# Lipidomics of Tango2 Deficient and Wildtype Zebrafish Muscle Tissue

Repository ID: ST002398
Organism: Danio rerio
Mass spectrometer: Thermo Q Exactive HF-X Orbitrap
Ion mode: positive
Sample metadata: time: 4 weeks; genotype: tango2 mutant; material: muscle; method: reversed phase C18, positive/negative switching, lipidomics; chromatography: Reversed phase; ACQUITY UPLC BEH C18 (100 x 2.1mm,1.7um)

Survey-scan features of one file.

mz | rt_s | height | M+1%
735.4950 | 587 | 3.1e6 | -
693.5459 | 587 | 3.0e6 | -
702.5448 | 587 | 2.6e6 | -
1799.4854 | 587 | 2.4e6 | -
1871.5062 | 587 | 2.4e6 | -
1470.0553 | 588 | 1.6e7 | 97
812.5219 | 588 | 1.4e7 | 56
754.5752 | 588 | 1.3e7 | 50
744.4984 | 588 | 8.5e6 | -
1472.0876 | 588 | 8.0e6 | -
1473.1180 | 588 | 6.8e6 | 74
802.4779 | 588 | 6.5e6 | 67
1450.0861 | 588 | 5.3e6 | 88
1551.0242 | 588 | 5.1e6 | -
1560.0860 | 588 | 4.5e6 | 65
740.5601 | 588 | 4.4e6 | -
1596.1005 | 588 | 3.4e6 | -
749.5886 | 588 | 3.3e6 | -
1496.0705 | 589 | 2.2e7 | 81
1412.0706 | 589 | 2.0e7 | 82
690.5446 | 589 | 1.3e7 | 50
1476.1020 | 589 | 1.0e7 | 89
1580.0621 | 589 | 9.3e6 | 99
911.5641 | 589 | 9.2e6 | 56
492.4780 | 589 | 9.1e6 | 45
1499.1288 | 589 | 7.1e6 | 95
928.5899 | 589 | 6.6e6 | 58
1675.0793 | 589 | 5.7e6 | 85
430.3803 | 589 | 5.2e6 | -
1583.1535 | 589 | 4.0e6 | -
313.2738 | 589 | 2.7e6 | -
1546.0862 | 591 | 1.8e7 | 96
1572.1035 | 591 | 1.6e7 | 95
1526.1167 | 591 | 1.6e7 | 92
786.5819 | 591 | 7.7e6 | -
1584.0988 | 591 | 7.0e6 | 113
354.2792 | 591 | 6.5e6 | 33
236.2374 | 591 | 3.4e6 | -
1571.0897 | 591 | 3.2e6 | -
683.6078 | 591 | 3.1e6 | -
385.3294 | 591 | 2.8e6 | -
287.1365 | 591 | 2.0e6 | -
1502.1181 | 592 | 1.0e7 | 83
1522.0883 | 592 | 9.9e6 | 83
840.5524 | 592 | 7.1e6 | 79
1409.1056 | 592 | 5.7e6 | 120
1608.1647 | 592 | 5.4e6 | 79
699.5341 | 592 | 2.7e6 | -
315.1676 | 592 | 1.6e6 | -
1640.1662 | 593 | 1.4e7 | 111
828.6029 | 593 | 9.4e6 | -
966.8673 | 593 | 8.3e6 | -
1615.1534 | 593 | 7.6e6 | -
788.5781 | 593 | 6.0e6 | -
846.5438 | 593 | 5.4e6 | 44
1654.1805 | 593 | 4.7e6 | 110
1494.1233 | 593 | 4.2e6 | -
886.6250 | 593 | 3.4e6 | -
945.8981 | 593 | 2.5e6 | -
1524.1575 | 594 | 2.4e7 | 53
1406.1441 | 594 | 2.1e7 | 73
1520.2135 | 594 | 1.9e7 | 97
804.5911 | 594 | 1.6e7 | 61
1546.2283 | 594 | 1.5e7 | 78
748.5281 | 594 | 1.3e7 | 47
685.5646 | 594 | 1.2e7 | 44
709.5836 | 594 | 9.6e6 | -
1537.1666 | 594 | 5.9e6 | -
666.4844 | 594 | 5.6e6 | -
1509.1386 | 594 | 4.2e6 | 93
717.5643 | 594 | 4.0e6 | -
859.5474 | 594 | 3.3e6 | -
1870.5058 | 594 | 2.2e6 | -
698.5565 | 596 | 1.9e7 | 47
761.6318 | 596 | 1.8e7 | -
752.5233 | 596 | 1.5e7 | 42
1558.2320 | 596 | 1.4e7 | 91
1476.2889 | 596 | 1.3e7 | 88
675.5361 | 596 | 1.1e7 | 54
611.5048 | 596 | 1.1e7 | -
587.5047 | 596 | 1.0e7 | 39
720.6359 | 596 | 9.6e6 | 41
701.5539 | 596 | 8.6e6 | 38
864.6091 | 596 | 6.6e6 | 64
536.5044 | 596 | 6.1e6 | -
678.5446 | 596 | 6.1e6 | -
1660.1866 | 596 | 4.8e6 | -
1634.1729 | 596 | 4.1e6 | 106
964.7823 | 596 | 2.8e6 | -
518.4930 | 596 | 2.8e6 | -
502.3108 | 596 | 2.2e6 | -
774.6012 | 597 | 1.7e7 | 41
744.6538 | 597 | 1.4e7 | 45
826.5517 | 597 | 1.3e7 | 59
874.5956 | 597 | 1.2e7 | 57
754.5749 | 597 | 1.1e7 | -
1584.1604 | 597 | 9.6e6 | -
965.8646 | 597 | 8.8e6 | -
1041.9306 | 597 | 7.0e6 | 92
645.6293 | 597 | 5.6e6 | 38
